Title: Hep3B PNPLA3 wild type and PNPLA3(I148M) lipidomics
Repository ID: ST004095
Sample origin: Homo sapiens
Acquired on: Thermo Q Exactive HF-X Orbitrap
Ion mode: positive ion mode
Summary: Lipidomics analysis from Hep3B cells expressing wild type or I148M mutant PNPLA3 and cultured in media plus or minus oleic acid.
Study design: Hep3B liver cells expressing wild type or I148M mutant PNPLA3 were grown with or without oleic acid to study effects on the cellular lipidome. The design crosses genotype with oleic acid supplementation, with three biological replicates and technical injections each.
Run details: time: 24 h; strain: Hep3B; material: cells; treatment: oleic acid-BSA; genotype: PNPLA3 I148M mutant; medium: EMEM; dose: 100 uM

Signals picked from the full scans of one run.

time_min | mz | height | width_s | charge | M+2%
1.28 | 272.258 | 8.4e5 | 17 | - | -
1.28 | 217.162 | 6.7e5 | 8 | 1 | -
1.30 | 270.315 | 1.5e6 | 12 | 1 | -
1.30 | 214.253 | 6.4e5 | 6 | - | -
1.38 | 230.248 | 3.4e6 | 7 | 1 | -
1.39 | 306.264 | 4.9e6 | 8 | 1 | 2
1.39 | 257.099 | 7.6e5 | 8 | 1 | -
1.43 | 388.212 | 6.3e6 | 9 | 1 | 4
1.43 | 381.110 | 1.3e6 | 10 | - | -
1.43 | 387.191 | 1.1e6 | 10 | 1 | -
1.43 | 361.184 | 9.8e5 | 10 | - | -
1.44 | 254.248 | 1.1e6 | 9 | 1 | -
1.49 | 360.180 | 4.2e6 | 10 | - | -
1.49 | 343.154 | 3.0e6 | 10 | 1 | -
1.49 | 288.253 | 2.7e6 | 12 | 1 | -
1.49 | 291.232 | 1.1e6 | 11 | 1 | -
1.49 | 312.230 | 9.2e5 | 9 | - | -
1.50 | 258.222 | 9.8e5 | 7 | 1 | -
1.52 | 232.112 | 8.2e5 | 6 | 1 | -
1.52 | 264.174 | 7.8e5 | 6 | 1 | -
1.54 | 280.263 | 3.2e6 | 9 | 1 | 2
1.54 | 298.274 | 3.2e6 | 8 | 1 | -
1.57 | 267.172 | 5.8e6 | 10 | 1 | 2
1.62 | 371.326 | 7.2e5 | 9 | 1 | -
1.63 | 399.250 | 7.4e5 | 12 | - | -
1.65 | 301.141 | 8.3e6 | 10 | 1 | 2
1.65 | 324.217 | 2.6e6 | 14 | - | -
1.65 | 317.115 | 2.4e6 | 10 | 1 | -
1.65 | 342.167 | 2.1e6 | 10 | 1 | 3
1.65 | 579.293 | 1.6e6 | 10 | 1 | 8
1.66 | 268.263 | 1.0e6 | 11 | 1 | -
1.66 | 209.081 | 8.1e5 | 10 | 1 | -
1.66 | 205.086 | 6.4e5 | 10 | - | -
1.68 | 286.274 | 9.0e5 | 11 | 1 | -
1.73 | 468.308 | 1.9e6 | 9 | 1 | 5
1.78 | 568.340 | 8.5e5 | 12 | 1 | 9
1.79 | 468.389 | 9.3e5 | 52 | 1 | -
1.81 | 512.416 | 1.4e6 | 47 | 1 | 5
1.81 | 526.293 | 9.8e5 | 6 | 1 | -
1.82 | 556.442 | 1.5e6 | 47 | 1 | 8
1.82 | 732.547 | 6.8e5 | 69 | - | -
1.84 | 600.468 | 1.4e6 | 49 | 1 | 7
1.84 | 644.494 | 1.1e6 | 53 | 1 | 9
1.84 | 688.520 | 9.2e5 | 52 | 1 | -
1.85 | 544.340 | 1.6e6 | 14 | 1 | 6
1.89 | 494.324 | 7.9e6 | 11 | 1 | 5
1.89 | 332.331 | 3.9e6 | 12 | 1 | 3
1.89 | 425.214 | 1.7e6 | 12 | 1 | 4
1.89 | 403.232 | 1.1e6 | 13 | 1 | -
1.89 | 448.290 | 8.3e5 | 12 | 1 | -
1.89 | 318.300 | 7.5e5 | 12 | 1 | -
1.90 | 502.293 | 1.9e6 | 7 | 1 | 6
1.92 | 520.340 | 1.3e6 | 18 | 1 | 6
1.92 | 258.279 | 9.7e5 | 9 | 1 | -
2.09 | 316.285 | 9.8e5 | 12 | 1 | -
2.11 | 326.378 | 3.5e6 | 13 | 1 | 3
2.11 | 482.324 | 2.1e6 | 10 | 1 | 4
2.11 | 790.588 | 6.2e5 | 69 | - | -
2.12 | 746.562 | 9.2e5 | 78 | - | -
2.14 | 293.247 | 7.0e5 | 20 | - | -
2.15 | 330.337 | 1.1e6 | 11 | 1 | -
2.20 | 702.536 | 1.3e6 | 81 | - | -
2.22 | 339.289 | 2.5e6 | 7 | 1 | 3
2.22 | 511.303 | 9.1e5 | 7 | 1 | -
2.25 | 302.305 | 2.8e6 | 12 | 1 | 2
2.25 | 508.340 | 7.4e5 | 12 | 1 | -
2.30 | 546.355 | 7.9e5 | 17 | 1 | -
2.31 | 316.263 | 7.1e5 | 11 | 1 | -
2.43 | 688.520 | 1.3e6 | 20 | 1 | -
2.48 | 400.342 | 8.4e6 | 8 | 1 | 4
2.48 | 482.405 | 1.9e6 | 54 | 1 | -
2.48 | 644.494 | 1.8e6 | 17 | 1 | 9
2.48 | 333.300 | 7.4e5 | 19 | 1 | -
2.50 | 311.256 | 8.9e5 | 22 | - | -
2.51 | 600.468 | 2.6e6 | 14 | 1 | 7
2.51 | 350.326 | 1.2e6 | 23 | - | -
2.51 | 438.379 | 1.1e6 | 38 | 1 | -
2.51 | 394.353 | 8.7e5 | 29 | 1 | -
2.53 | 526.431 | 2.3e6 | 72 | - | -
2.53 | 342.336 | 7.9e5 | 8 | 1 | -
2.54 | 556.442 | 3.8e6 | 10 | 1 | 6
2.56 | 518.322 | 6.7e6 | 9 | 1 | 7
2.56 | 429.261 | 2.1e6 | 8 | 1 | -
2.56 | 229.674 | 9.9e5 | 239 | - | -
2.56 | 286.310 | 8.9e5 | 9 | 1 | -
2.56 | 451.316 | 6.4e5 | 7 | 1 | -
2.56 | 534.295 | 6.2e5 | 8 | 1 | -
2.57 | 512.416 | 3.5e6 | 16 | 1 | 6
2.57 | 339.289 | 6.5e5 | 7 | 1 | -
2.59 | 496.374 | 9.5e5 | 9 | - | -
2.59 | 760.578 | 6.6e5 | 62 | - | -
2.60 | 454.293 | 7.3e6 | 7 | 1 | 4
2.62 | 468.389 | 3.8e6 | 15 | 1 | 4
2.65 | 425.266 | 9.4e5 | 6 | 1 | -
2.65 | 407.336 | 6.7e5 | 13 | 1 | -
2.67 | 424.363 | 2.7e6 | 13 | 1 | 77
2.67 | 584.473 | 1.4e6 | 92 | - | -
2.68 | 464.358 | 6.5e6 | 14 | 1 | 5
2.68 | 469.313 | 1.4e6 | 6 | 1 | -
2.68 | 672.525 | 1.0e6 | 80 | 1 | -
2.68 | 368.352 | 9.1e5 | 10 | 1 | -
2.68 | 650.439 | 7.9e5 | 20 | - | -
2.68 | 716.552 | 7.8e5 | 62 | - | -
2.70 | 380.337 | 2.2e6 | 13 | 1 | -
2.70 | 628.499 | 1.3e6 | 70 | 1 | 12
2.70 | 363.310 | 1.3e6 | 13 | 1 | -
2.70 | 567.355 | 8.1e5 | 9 | 1 | -
2.70 | 401.266 | 6.7e5 | 13 | - | -
2.71 | 532.978 | 7.1e5 | 11 | - | -
2.73 | 544.337 | 3.4e6 | 9 | 1 | 6
2.73 | 525.858 | 7.1e5 | 8 | - | -
2.74 | 336.311 | 8.3e5 | 12 | 1 | -
2.76 | 486.346 | 1.3e6 | 6 | - | -
2.76 | 509.334 | 9.3e5 | 7 | 1 | -
2.76 | 648.423 | 7.9e5 | 29 | - | -
2.76 | 346.333 | 6.4e5 | 7 | 1 | -
2.77 | 360.362 | 1.5e6 | 13 | 1 | -
2.77 | 502.290 | 7.1e5 | 7 | 1 | -
2.77 | 297.240 | 6.5e5 | 24 | - | -
2.80 | 529.361 | 1.6e6 | 13 | 1 | 16
2.82 | 330.300 | 9.8e5 | 11 | 1 | -
2.85 | 420.332 | 1.1e6 | 15 | 1 | -
2.90 | 654.332 | 1.5e6 | 9 | 1 | 9
2.90 | 637.305 | 1.4e6 | 9 | 1 | 9
2.91 | 376.263 | 2.8e6 | 10 | 1 | 4
2.96 | 622.408 | 6.3e5 | 36 | 1 | -
3.03 | 480.345 | 2.8e6 | 12 | 1 | -
3.14 | 408.293 | 3.8e6 | 10 | 1 | 4
3.15 | 482.361 | 2.1e6 | 12 | 1 | 5
3.15 | 470.215 | 1.3e6 | 10 | 1 | 48
3.18 | 510.356 | 6.3e6 | 11 | 1 | 5
3.20 | 402.394 | 7.0e5 | 13 | 1 | -
3.26 | 358.368 | 3.6e6 | 11 | 1 | 3
3.31 | 508.376 | 7.5e5 | 15 | 1 | -
3.31 | 536.371 | 6.6e5 | 12 | 1 | 8
3.42 | 554.176 | 1.5e6 | 7 | 1 | 33
3.42 | 371.101 | 9.7e5 | 7 | 1 | 17
3.57 | 418.389 | 6.8e5 | 10 | 1 | -
3.67 | 716.552 | 1.0e6 | 24 | - | -
3.73 | 672.526 | 1.7e6 | 22 | 1 | 9
3.74 | 650.439 | 3.8e6 | 28 | 1 | 9
3.76 | 628.499 | 2.3e6 | 21 | 1 | 9
3.79 | 374.363 | 1.8e6 | 10 | 1 | 4
3.79 | 428.373 | 1.1e6 | 10 | 1 | -
3.79 | 353.266 | 1.0e6 | 8 | 1 | -
3.84 | 584.473 | 3.0e6 | 19 | 1 | 7
3.90 | 540.447 | 3.5e6 | 18 | 1 | 7
3.96 | 496.420 | 3.5e6 | 15 | 1 | 5
3.96 | 677.458 | 1.7e6 | 21 | - | -
3.98 | 562.327 | 7.1e5 | 11 | - | -
3.99 | 524.324 | 9.9e5 | 13 | 1 | -
4.01 | 676.454 | 4.5e6 | 21 | - | -
4.02 | 738.605 | 2.4e6 | 7 | 1 | 11
4.02 | 743.560 | 2.4e6 | 14 | 1 | 12
4.02 | 452.394 | 2.2e6 | 15 | 1 | -
4.02 | 357.300 | 1.7e6 | 7 | 1 | -
4.02 | 339.289 | 1.6e6 | 8 | 1 | -
4.02 | 504.306 | 1.5e6 | 7 | 1 | -
4.02 | 735.575 | 1.4e6 | 6 | 1 | 7
4.02 | 265.252 | 1.2e6 | 8 | 1 | -
4.02 | 756.615 | 1.2e6 | 6 | 1 | 12
4.02 | 341.305 | 9.8e5 | 7 | 1 | -
4.02 | 761.572 | 9.1e5 | 14 | 1 | -
4.02 | 441.252 | 8.5e5 | 7 | 1 | -
4.02 | 374.326 | 7.8e5 | 10 | 1 | -
4.02 | 395.256 | 7.0e5 | 6 | 1 | -
4.04 | 550.387 | 7.5e6 | 12 | 1 | 6
4.10 | 408.368 | 1.5e6 | 15 | 1 | -
4.10 | 391.341 | 7.3e5 | 8 | 1 | -
4.13 | 508.340 | 1.3e6 | 8 | 1 | -
4.20 | 364.342 | 6.5e5 | 13 | 1 | -
4.48 | 430.364 | 1.8e6 | 13 | 1 | 4
4.48 | 431.384 | 1.1e6 | 9 | 1 | -
4.48 | 228.196 | 1.0e6 | 15 | 1 | -
4.48 | 226.180 | 8.9e5 | 13 | 1 | -
4.48 | 408.308 | 8.6e5 | 14 | 1 | -
4.50 | 538.387 | 6.5e5 | 15 | - | -
4.72 | 508.376 | 1.0e6 | 17 | 1 | -
4.77 | 466.329 | 6.4e5 | 10 | 1 | -
4.88 | 628.195 | 1.8e6 | 7 | 1 | 40
4.91 | 538.387 | 1.4e6 | 15 | 1 | -
4.91 | 510.392 | 8.7e5 | 16 | - | -
4.96 | 430.364 | 1.1e6 | 13 | 1 | -
4.96 | 228.196 | 1.0e6 | 14 | 1 | -
4.96 | 431.384 | 8.8e5 | 8 | 1 | -
4.96 | 244.191 | 6.5e5 | 14 | 1 | -
5.13 | 746.675 | 2.1e6 | 14 | - | -
5.17 | 747.683 | 1.2e6 | 24 | 1 | -
5.26 | 284.295 | 2.7e6 | 12 | 1 | -
5.43 | 723.601 | 7.5e6 | 12 | 1 | 12
5.43 | 745.656 | 4.5e6 | 16 | 1 | 11
5.43 | 739.574 | 2.1e6 | 12 | 1 | 16
5.43 | 704.633 | 1.1e6 | 26 | 1 | -
5.43 | 288.922 | 6.9e5 | 16 | - | -
5.43 | 725.687 | 6.8e5 | 16 | 1 | -
5.45 | 327.227 | 7.5e5 | 10 | 1 | -
5.45 | 352.246 | 6.5e5 | 26 | 1 | -
5.52 | 746.673 | 1.9e6 | 4 | 1 | 19
5.57 | 450.357 | 2.0e6 | 17 | - | -
5.62 | 464.373 | 8.8e5 | 17 | - | -
